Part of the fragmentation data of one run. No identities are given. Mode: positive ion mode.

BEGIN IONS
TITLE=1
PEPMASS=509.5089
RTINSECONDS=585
111.0957 9
134.0165 5
140.0675 5
197.9844 5
201.1595 6
225.2281 7
253.2645 11
254.2440 48
255.2476 5
265.1840 7
270.3120 6
281.2935 11
282.2796 35
283.2853 19
296.9843 7
299.3115 21
327.3419 7
333.8860 5
359.2147 5
408.9107 7
438.1213 7
451.0022 7
465.3961 6
484.9171 5
493.2734 5
506.3096 12
507.2800 9
509.5062 100
END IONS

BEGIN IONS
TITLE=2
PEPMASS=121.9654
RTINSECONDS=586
82.0662 43
121.9648 100
END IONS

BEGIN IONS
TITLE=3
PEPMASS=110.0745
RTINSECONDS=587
93.0426 100
END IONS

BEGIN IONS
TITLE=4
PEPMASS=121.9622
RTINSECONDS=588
95.0591 15
121.9639 100
END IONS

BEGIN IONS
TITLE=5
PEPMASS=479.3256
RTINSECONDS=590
80.9460 3
98.9853 16
124.9334 3
133.0825 3
177.1142 2
223.1142 2
227.2019 3
242.8414 3
249.0570 2
256.3039 3
258.0281 3
267.1686 6
308.9411 3
311.0812 2
311.1334 12
312.1524 3
347.1733 3
419.2375 3
435.3598 5
436.3450 2
461.1931 3
476.3130 5
477.2047 2
477.3132 5
477.4081 3
477.4633 2
479.3245 100
END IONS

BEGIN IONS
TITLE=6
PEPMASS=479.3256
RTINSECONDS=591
87.0440 5
98.9831 15
124.9377 3
136.9361 4
166.0569 3
169.0410 3
243.9406 2
267.1611 4
273.1421 3
284.2864 3
309.9555 3
311.1349 12
313.0089 2
314.9368 3
320.8623 3
333.9335 3
408.1325 4
459.3847 3
477.3091 3
479.3243 100
END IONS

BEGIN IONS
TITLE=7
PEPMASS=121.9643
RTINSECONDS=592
121.9655 100
122.0481 12
122.0701 28
122.0941 35
END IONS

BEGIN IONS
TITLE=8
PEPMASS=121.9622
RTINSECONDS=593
121.9640 94
122.0734 34
122.0947 100
END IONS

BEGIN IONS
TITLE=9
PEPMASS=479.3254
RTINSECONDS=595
89.0611 3
98.9830 15
111.0797 3
117.0930 5
135.0012 3
159.1114 3
168.0355 2
174.1016 4
177.1062 5
216.9266 3
267.1830 7
268.1715 2
276.0252 4
341.1342 5
350.8073 3
391.0051 6
391.6606 5
435.3533 2
436.3603 3
436.9467 5
476.2861 2
477.3156 5
479.3241 100
END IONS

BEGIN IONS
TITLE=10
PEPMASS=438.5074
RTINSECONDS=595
98.9617 3
98.9836 58
104.0125 4
119.0073 4
147.9922 5
151.0986 9
158.9625 5
175.0426 5
184.2123 7
203.0712 6
204.9874 3
227.1991 5
269.0005 5
270.3160 5
311.0103 4
319.1870 4
337.0452 8
343.2240 3
379.2036 4
384.2692 4
387.0047 3
435.4724 4
438.5045 100
END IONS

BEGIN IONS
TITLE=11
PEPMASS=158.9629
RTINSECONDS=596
90.9751 100
158.9596 7
END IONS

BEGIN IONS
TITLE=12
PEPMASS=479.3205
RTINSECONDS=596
98.9793 4
124.9367 12
134.9973 3
150.9343 3
174.0476 6
182.8934 3
184.8873 4
258.0704 4
277.0357 4
311.1341 10
342.7726 3
343.2288 4
344.0273 3
344.0952 4
425.3172 3
435.3519 6
450.8172 7
459.2676 3
477.2125 5
477.2663 3
479.3257 100
END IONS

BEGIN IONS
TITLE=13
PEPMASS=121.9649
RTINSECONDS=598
120.0811 8
121.9650 100
END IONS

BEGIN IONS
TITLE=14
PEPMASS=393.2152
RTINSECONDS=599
158.1531 10
158.9639 28
217.1052 7
226.9329 7
239.1376 5
259.0039 7
275.8231 5
286.8106 5
373.2527 6
390.3467 5
391.2112 14
393.2104 100
END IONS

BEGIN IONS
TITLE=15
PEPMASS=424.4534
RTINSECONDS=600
87.0422 9
90.9748 33
151.0130 8
184.8896 7
189.8371 6
190.0224 8
218.9206 8
242.2771 8
254.9785 6
256.2629 8
260.1108 5
261.0658 5
286.8136 5
288.9376 5
310.8438 6
422.2371 9
424.4517 100
END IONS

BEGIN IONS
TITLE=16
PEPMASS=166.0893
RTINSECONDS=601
80.9477 4
83.0569 11
84.0480 3
85.0365 3
107.0621 2
120.0790 3
124.0864 100
125.0826 6
126.0757 2
126.1074 3
136.0990 2
148.0838 7
150.0538 3
END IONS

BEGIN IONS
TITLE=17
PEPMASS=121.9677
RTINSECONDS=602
121.0632 15
121.0902 12
121.9630 100
122.0687 13
122.0943 25
END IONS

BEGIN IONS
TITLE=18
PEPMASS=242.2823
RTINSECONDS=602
85.1023 14
99.1150 3
186.1008 2
206.9614 2
242.2828 100
END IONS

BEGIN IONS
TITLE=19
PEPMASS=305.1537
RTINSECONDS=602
135.1125 3
162.1017 6
190.0177 16
191.0245 4
212.2306 5
213.2391 8
218.0861 4
236.9868 3
237.0398 6
249.1218 4
251.1150 5
258.0012 4
265.0437 3
303.1035 3
305.1565 100
END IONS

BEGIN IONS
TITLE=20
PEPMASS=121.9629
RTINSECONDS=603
80.0494 10
120.0803 10
121.9657 100
END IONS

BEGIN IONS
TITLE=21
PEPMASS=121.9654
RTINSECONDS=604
79.0526 12
121.9642 100
END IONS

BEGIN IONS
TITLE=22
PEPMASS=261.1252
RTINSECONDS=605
90.9788 84
124.0836 71
158.9635 58
190.0845 71
192.0264 71
193.0644 74
201.1003 71
219.1425 71
257.0896 100
END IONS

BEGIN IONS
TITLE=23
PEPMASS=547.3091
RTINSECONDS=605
95.0875 5
110.0710 5
124.9365 7
231.2007 4
233.1660 6
280.0644 6
298.0145 4
311.0432 5
311.1367 11
314.2287 5
342.9211 5
377.1906 8
400.9562 5
412.0302 6
431.9332 4
456.9998 4
476.9744 5
477.2234 5
479.3205 100
480.3203 26
499.2898 5
499.9602 6
505.0219 5
544.4005 16
544.4470 6
545.3680 26
545.4970 32
547.3160 18
END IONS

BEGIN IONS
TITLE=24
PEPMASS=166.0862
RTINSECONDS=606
84.0424 7
84.0624 4
120.0832 4
123.0814 2
124.0488 2
124.0861 100
124.1352 4
125.0694 12
125.0900 8
148.0853 9
149.1058 3
150.0645 3
151.1982 4
END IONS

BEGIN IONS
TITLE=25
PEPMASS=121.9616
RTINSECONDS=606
105.0607 7
121.9628 100
END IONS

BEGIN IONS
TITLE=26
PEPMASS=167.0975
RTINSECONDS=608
80.9463 4
84.0433 17
84.0627 3
121.9794 4
124.0864 100
125.0775 30
126.0511 5
126.1021 4
138.0858 4
148.0893 5
149.0841 5
149.1105 5
150.0663 6
151.0133 6
167.0939 26
END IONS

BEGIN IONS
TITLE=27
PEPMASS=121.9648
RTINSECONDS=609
121.9456 39
121.9651 100
122.0682 59
122.0945 61
END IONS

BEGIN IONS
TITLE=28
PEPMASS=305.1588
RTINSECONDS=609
80.9487 4
87.9776 5
91.0523 12
170.0299 5
170.9639 4
190.0147 9
191.0078 9
212.2407 13
214.9955 5
230.1351 4
257.0957 4
258.0048 3
283.8688 4
303.0514 5
303.1069 3
303.1428 4
305.1581 100
END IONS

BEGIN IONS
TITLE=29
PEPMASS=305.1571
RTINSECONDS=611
80.9471 2
88.9784 3
91.0537 4
155.9589 5
156.9681 3
159.0394 4
168.0369 12
170.0275 4
190.0207 10
212.2339 7
213.2403 3
235.0962 2
236.9849 2
260.2364 4
261.0789 3
303.1008 2
303.1496 2
303.3058 4
305.1540 100
END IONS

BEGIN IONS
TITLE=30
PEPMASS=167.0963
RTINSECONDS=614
83.0587 4
84.0412 5
124.0850 100
125.0823 23
125.1053 4
126.0685 5
149.0683 5
150.0678 5
151.0919 5
167.0977 38
END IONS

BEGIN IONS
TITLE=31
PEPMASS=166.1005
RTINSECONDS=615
83.0619 4
85.0390 3
124.0468 2
124.0854 65
125.0721 10
125.0820 10
126.1045 4
148.0875 7
149.0841 2
166.0974 100
END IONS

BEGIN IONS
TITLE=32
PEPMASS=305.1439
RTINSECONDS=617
91.0528 43
92.0592 16
104.0043 34
165.1650 14
167.0102 16
169.0304 22
190.0186 100
192.1194 21
212.2362 42
213.2315 20
214.2401 12
215.0088 20
239.0321 18
258.0084 29
258.1243 27
303.1510 12
303.1864 18
END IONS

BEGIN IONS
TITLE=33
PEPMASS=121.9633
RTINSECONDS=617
80.9383 12
107.0745 12
121.9647 100
END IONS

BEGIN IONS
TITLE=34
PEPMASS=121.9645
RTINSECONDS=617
121.0762 11
121.9653 100
122.0586 11
122.0711 10
122.0932 43
END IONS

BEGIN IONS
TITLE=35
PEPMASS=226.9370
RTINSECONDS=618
90.9758 100
91.0109 3
108.9880 5
112.0960 4
138.9635 3
158.9628 34
167.1018 5
184.0217 9
END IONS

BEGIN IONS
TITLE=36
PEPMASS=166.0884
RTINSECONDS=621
81.0417 3
83.0585 7
124.0216 5
124.0864 100
125.0676 5
125.0829 5
126.1049 3
148.0841 2
150.0930 3
164.1368 4
END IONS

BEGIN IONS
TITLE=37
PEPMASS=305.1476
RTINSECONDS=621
91.0560 69
151.0100 55
155.9635 66
168.0054 26
168.0365 100
190.0199 65
191.0070 23
212.2311 76
213.2394 71
214.9932 20
219.0968 34
258.0081 28
303.1338 29
303.1571 38
303.2835 19
END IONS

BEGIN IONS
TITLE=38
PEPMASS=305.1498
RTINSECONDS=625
87.9728 4
90.9724 5
91.0518 12
104.0067 4
147.0129 3
151.0119 7
160.0485 4
168.0352 13
170.0290 9
190.0201 26
191.0209 4
212.2373 14
213.2403 3
214.9948 3
258.0569 6
303.1177 3
303.1471 5
303.1950 6
305.1540 100
END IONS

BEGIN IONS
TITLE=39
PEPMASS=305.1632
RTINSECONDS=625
87.9747 61
91.0498 23
105.0011 35
108.9995 35
147.0113 61
149.1337 27
155.9624 29
168.0357 48
173.0038 33
190.0197 100
203.1140 29
213.2406 40
219.0406 19
231.1287 36
300.8534 21
302.9445 25
END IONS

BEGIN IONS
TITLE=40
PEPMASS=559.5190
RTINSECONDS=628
101.0695 1
123.0502 2
126.0691 1
132.9860 2
175.1335 2
182.8844 1
183.0584 1
200.9497 1
200.9865 1
218.9156 1
312.9721 2
323.0424 1
335.9987 1
366.8598 1
399.2362 1
445.2241 1
458.3626 1
474.0410 1
488.9772 2
495.2648 1
515.3136 2
541.2018 1
541.3979 1
543.3830 1
554.4642 1
557.3754 3
557.4289 3
559.5194 100
END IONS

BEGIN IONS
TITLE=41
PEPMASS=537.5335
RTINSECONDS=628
90.9721 5
165.0163 6
190.0219 8
205.9884 7
214.1589 6
224.0670 6
227.0403 6
227.9518 5
243.0178 6
256.2587 5
259.1647 6
262.8605 5
281.2682 5
281.2903 12
282.2784 100
283.2810 30
299.3058 29
300.3003 7
311.2906 7
399.1147 5
400.0500 6
467.2184 6
471.7939 6
477.2437 5
479.3218 10
479.7589 10
535.3154 9
537.5390 86
END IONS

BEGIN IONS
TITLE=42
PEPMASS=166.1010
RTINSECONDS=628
83.0576 4
84.0430 3
96.0673 3
121.0798 3
124.0861 100
125.0861 10
138.1037 3
141.9734 2
148.0889 8
149.0774 3
END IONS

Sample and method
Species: Homo sapiens
Acquired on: maXis
Study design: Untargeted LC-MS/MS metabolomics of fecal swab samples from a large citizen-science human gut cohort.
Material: feces
Extract: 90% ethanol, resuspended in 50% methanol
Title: AmericanGut3K dataset
Tags: Fecal
